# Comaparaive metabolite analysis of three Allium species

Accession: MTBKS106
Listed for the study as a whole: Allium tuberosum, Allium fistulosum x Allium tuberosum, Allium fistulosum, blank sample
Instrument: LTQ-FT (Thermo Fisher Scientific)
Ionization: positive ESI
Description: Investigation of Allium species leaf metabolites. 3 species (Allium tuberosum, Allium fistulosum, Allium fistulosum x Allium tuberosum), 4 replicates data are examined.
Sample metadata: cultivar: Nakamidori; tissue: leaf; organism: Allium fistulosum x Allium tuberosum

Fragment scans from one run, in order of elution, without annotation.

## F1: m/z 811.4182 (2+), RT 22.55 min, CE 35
m/z (Th)|intensity
666.034|19
680.102|76
681.069|11
722.592|20
728.192|10
736.302|91
737.022|100
788.075|29
793.640|12
801.725|9
1065.455|10
1164.558|25
1165.538|15
1221.570|10

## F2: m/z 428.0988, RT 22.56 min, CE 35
m/z (Th)|intensity
162.113|5
179.144|10
195.939|1
202.080|7
219.101|100
251.075|10
273.190|1
298.981|57
308.195|11
330.193|2
348.132|31
352.963|10
380.238|5
410.076|3

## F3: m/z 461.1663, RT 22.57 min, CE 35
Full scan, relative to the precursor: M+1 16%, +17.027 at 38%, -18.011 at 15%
m/z (Th)|intensity
213.166|4
400.823|4
414.082|4
415.278|7
417.194|5
424.923|4
428.049|6
429.242|9
430.060|22
442.874|100
444.928|19
447.824|4
452.048|4
452.998|5

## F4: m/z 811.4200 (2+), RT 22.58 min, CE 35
m/z (Th)|intensity
665.786|5
666.564|7
680.059|45
681.034|9
722.375|5
723.015|10
736.631|100
737.568|14
788.116|19
801.724|5
1065.493|8
1164.503|15
1165.571|9
1221.644|6

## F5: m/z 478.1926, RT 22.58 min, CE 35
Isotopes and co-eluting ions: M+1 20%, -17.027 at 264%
m/z (Th)|intensity
195.176|8
213.122|17
223.163|3
237.133|32
279.049|59
303.111|37
321.085|55
407.120|9
424.320|5
425.063|41
442.228|21
442.902|100
460.070|3
460.847|10

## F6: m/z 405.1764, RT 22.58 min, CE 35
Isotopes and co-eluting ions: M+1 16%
m/z (Th)|intensity
213.177|1
225.167|5
243.089|100
364.035|2
373.062|1
387.050|2
396.248|2

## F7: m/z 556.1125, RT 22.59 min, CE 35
m/z (Th)|intensity
322.006|9
364.145|6
384.184|4
393.988|26
424.008|85
449.774|5
450.820|6
466.133|7
474.491|6
506.180|6
509.927|100
520.156|9
538.200|21
539.292|5

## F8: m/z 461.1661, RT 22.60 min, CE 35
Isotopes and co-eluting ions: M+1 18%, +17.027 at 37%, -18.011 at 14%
m/z (Th)|intensity
195.111|4
284.990|9
374.673|3
397.223|8
401.142|4
417.252|6
425.164|7
427.954|7
429.941|17
442.912|100
443.831|8
445.010|32
445.767|6
452.140|8

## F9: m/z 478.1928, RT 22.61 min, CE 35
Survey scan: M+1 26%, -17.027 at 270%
m/z (Th)|intensity
209.188|2
213.143|15
223.193|4
229.159|1
237.200|31
261.196|3
279.075|58
303.178|43
321.223|52
381.029|3
407.008|11
425.209|33
442.062|15
442.839|100

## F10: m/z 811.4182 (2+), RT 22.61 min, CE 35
m/z (Th)|intensity
666.033|16
680.109|77
680.993|14
722.688|23
727.626|8
736.342|100
737.063|92
788.071|29
793.243|12
801.706|9
1065.529|13
1164.511|28
1165.526|15
1221.526|12

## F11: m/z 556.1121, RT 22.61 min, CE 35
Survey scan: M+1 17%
m/z (Th)|intensity
322.048|10
343.910|7
364.221|8
394.138|36
423.379|9
424.058|100
491.985|8
506.388|5
509.875|100
511.240|5
520.029|8
537.403|9
538.321|15
539.217|6

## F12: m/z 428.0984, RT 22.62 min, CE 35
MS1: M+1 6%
m/z (Th)|intensity
162.092|3
179.136|9
195.890|2
202.120|5
219.053|100
251.076|11
266.029|2
298.890|55
308.120|7
330.154|1
348.160|28
352.939|9
380.097|4
410.131|2
